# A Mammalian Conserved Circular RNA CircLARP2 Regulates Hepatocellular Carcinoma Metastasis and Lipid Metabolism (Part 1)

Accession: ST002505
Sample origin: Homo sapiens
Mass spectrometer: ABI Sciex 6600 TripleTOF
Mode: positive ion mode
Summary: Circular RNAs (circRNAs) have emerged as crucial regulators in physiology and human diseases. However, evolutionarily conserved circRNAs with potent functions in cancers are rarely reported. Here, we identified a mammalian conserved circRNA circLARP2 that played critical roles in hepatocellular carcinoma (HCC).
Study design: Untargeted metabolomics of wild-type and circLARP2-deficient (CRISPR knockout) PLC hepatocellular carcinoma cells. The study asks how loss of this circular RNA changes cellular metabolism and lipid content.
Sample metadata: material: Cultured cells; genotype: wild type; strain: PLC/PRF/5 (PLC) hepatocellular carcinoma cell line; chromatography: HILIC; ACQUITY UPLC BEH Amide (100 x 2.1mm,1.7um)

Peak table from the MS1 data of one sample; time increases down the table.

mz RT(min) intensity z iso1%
1162.868 4.24 2.2e3 - -
731.879 4.26 1.7e4 1 24
407.960 4.26 1.2e4 - -
866.946 4.26 1.0e4 1 29
673.850 4.26 7.3e3 - -
964.923 4.26 7.2e3 1 32
308.846 4.26 6.7e3 - -
675.849 4.26 6.2e3 - -
212.010 4.26 4.8e3 - -
1062.897 4.26 4.8e3 - -
207.373 4.26 4.2e3 - -
1064.895 4.26 3.8e3 - -
577.873 4.26 3.1e3 - -
835.810 4.26 3.1e3 - -
727.913 4.26 2.7e3 - -
837.801 4.26 2.5e3 - -
870.938 4.26 2.2e3 - -
633.901 4.27 1.3e4 1 23
995.826 4.27 3.9e3 - -
505.938 4.27 3.5e3 1 32
672.919 4.27 3.1e3 - -
196.071 4.27 3.0e3 - -
1160.873 4.27 2.3e3 - -
893.850 4.28 1.9e4 1 29
603.914 4.28 1.6e4 1 19
991.825 4.28 1.1e4 1 42
897.847 4.28 5.4e3 1 34
1187.775 4.28 4.1e3 1 53
829.852 4.28 2.2e3 - -
826.772 4.29 1.1e4 1 22
234.193 4.29 1.1e4 - -
308.849 4.29 8.5e3 - -
1089.798 4.29 7.5e3 1 53
799.862 4.29 5.5e3 1 34
210.872 4.29 4.5e3 - -
864.708 4.29 4.1e3 - -
612.809 4.29 3.9e3 - -
770.885 4.29 3.8e3 1 42
414.896 4.29 3.1e3 - -
1024.725 4.29 3.0e3 - -
1055.256 4.29 3.0e3 - -
558.851 4.29 2.7e3 - -
656.829 4.29 2.7e3 - -
800.722 4.29 2.6e3 - -
798.726 4.29 2.4e3 - -
318.875 4.29 2.3e3 - -
728.796 4.30 1.1e4 1 24
434.867 4.30 1.1e4 1 13
924.746 4.30 1.0e4 - -
1022.726 4.30 6.3e3 - -
331.867 4.30 5.0e3 - -
624.869 4.30 4.2e3 - -
472.799 4.30 3.3e3 - -
558.859 4.30 3.0e3 - -
333.859 4.30 2.4e3 - -
702.752 4.30 2.4e3 - -
662.788 4.30 2.2e3 - -
137.941 4.31 1.8e4 - -
602.774 4.31 1.2e4 - -
1118.703 4.31 9.9e3 1 37
331.863 4.31 9.8e3 - -
1116.705 4.31 8.4e3 1 51
604.773 4.31 8.4e3 1 15
504.798 4.31 8.0e3 - -
140.935 4.31 6.1e3 - -
527.199 4.31 4.6e3 - -
926.752 4.31 4.2e3 - -
1068.716 4.31 3.7e3 1 83
1058.660 4.31 3.6e3 - -
735.878 4.31 3.4e3 - -
486.832 4.31 3.1e3 - -
898.699 4.31 2.4e3 - -
927.827 4.31 2.3e3 - -
764.731 4.32 1.1e4 1 18
470.803 4.32 6.7e3 - -
610.843 4.32 5.3e3 - -
514.827 4.32 2.6e3 - -
866.709 4.32 2.3e3 - -
666.755 4.33 1.0e4 1 17
290.879 4.33 6.8e3 - -
192.905 4.33 5.8e3 - -
960.685 4.33 5.6e3 - -
862.708 4.33 5.2e3 1 24
512.871 4.33 4.8e3 - -
310.845 4.33 4.5e3 - -
962.686 4.33 4.5e3 1 29
570.776 4.33 3.5e3 - -
1156.637 4.33 2.7e3 1 36
374.823 4.33 2.6e3 - -
700.755 4.33 2.6e3 - -
372.824 4.34 1.1e4 - -
316.918 4.34 7.8e3 - -
178.872 4.34 7.5e3 - -
568.779 4.34 7.3e3 - -
218.942 4.34 6.0e3 - -
506.796 4.34 4.7e3 - -
362.902 4.34 3.4e3 - -
1031.754 4.34 2.8e3 - -
488.833 4.34 2.7e3 - -
933.785 4.34 2.5e3 - -
290.882 4.36 8.6e3 - -
166.951 4.36 5.5e3 - -
583.944 4.36 3.8e3 - -
639.848 4.36 3.3e3 - -
673.991 4.36 2.8e3 - -
94.929 4.36 2.4e3 - -
541.876 4.36 2.3e3 - -
573.012 4.37 1.4e4 1 24
742.063 4.37 1.4e4 - -
361.955 4.37 6.7e3 - -
379.922 4.37 6.0e3 - -
479.034 4.37 3.5e3 - -
443.901 4.37 3.4e3 - -
423.067 4.37 3.1e3 - -
363.950 4.37 2.3e3 - -
715.161 4.38 1.5e4 1 25
580.096 4.38 1.1e4 1 27
644.086 4.38 9.8e3 - -
450.994 4.38 9.6e3 - -
884.206 4.38 9.6e3 - -
1053.265 4.38 8.8e3 - -
494.142 4.38 8.3e3 - -
411.046 4.38 7.6e3 - -
452.991 4.38 5.6e3 - -
984.183 4.38 5.0e3 - -
886.206 4.38 4.8e3 - -
325.092 4.38 3.2e3 - -
620.043 4.38 2.9e3 - -
663.185 4.38 2.6e3 - -
381.061 4.38 2.5e3 - -
281.942 4.38 2.3e3 - -
433.028 4.39 1.4e4 - -
530.136 4.39 1.2e4 1 20
361.087 4.39 8.3e3 1 20
263.979 4.39 4.0e3 - -
272.277 4.39 4.0e3 - -
442.170 4.39 3.8e3 - -
190.136 4.39 2.7e3 - -
602.071 4.39 2.2e3 - -
166.086 4.40 1.8e4 - -
192.039 4.40 6.2e3 - -
299.134 4.40 6.1e3 1 17
155.564 4.40 5.7e3 - -
103.053 4.40 4.4e3 - -
219.024 4.40 4.1e3 - -
339.097 4.40 3.7e3 1 18
677.198 4.40 2.7e3 - -
221.184 4.41 6.8e3 1 16
182.056 4.41 4.2e3 - -
117.725 4.41 3.3e3 - -
417.052 4.41 2.3e3 - -
85.836 4.42 3.1e3 - -
389.247 4.42 2.9e3 - -
159.041 4.44 3.8e3 - -
432.235 4.44 3.7e3 1 25
393.022 4.44 3.4e3 - -
131.698 4.44 2.3e3 - -
235.165 4.45 1.7e4 - -
301.143 4.45 1.2e4 1 22
247.174 4.45 2.7e3 - -
240.108 4.46 1.7e4 - -
276.047 4.46 2.7e3 1 13
178.086 4.47 5.5e3 - -
216.042 4.47 3.2e3 - -
234.038 4.47 2.6e3 - -
139.054 4.47 2.5e3 - -
262.093 4.47 2.5e3 - -
323.121 4.47 2.4e3 1 32
408.979 4.47 2.2e3 - -
223.972 4.48 1.1e4 - -
481.039 4.48 4.3e3 - -
318.009 4.48 2.6e3 - -
238.092 4.48 2.4e3 - -
222.120 4.49 5.2e3 - -
481.033 4.49 4.1e3 - -
369.962 4.49 3.1e3 - -
203.051 4.49 2.9e3 - -
149.021 4.49 2.6e3 - -
222.096 4.50 1.5e4 1 10
181.045 4.50 1.4e4 - -
280.057 4.50 1.3e4 - -
373.174 4.50 9.5e3 - -
144.101 4.50 9.4e3 - -
230.070 4.50 7.4e3 - -
221.146 4.50 6.4e3 - -
537.116 4.50 4.4e3 - -
553.089 4.50 3.9e3 - -
357.195 4.50 2.8e3 - -
90.054 4.50 2.5e3 - -
199.017 4.50 2.4e3 - -
168.063 4.51 1.4e4 - -
457.250 4.51 1.1e4 - -
126.053 4.51 4.9e3 - -
497.185 4.51 2.6e3 - -
217.466 4.52 1.9e4 - -
202.107 4.52 1.8e4 1 18
184.097 4.52 7.9e3 - -
199.021 4.52 4.1e3 - -
96.043 4.52 3.9e3 - -
201.050 4.52 3.6e3 - -
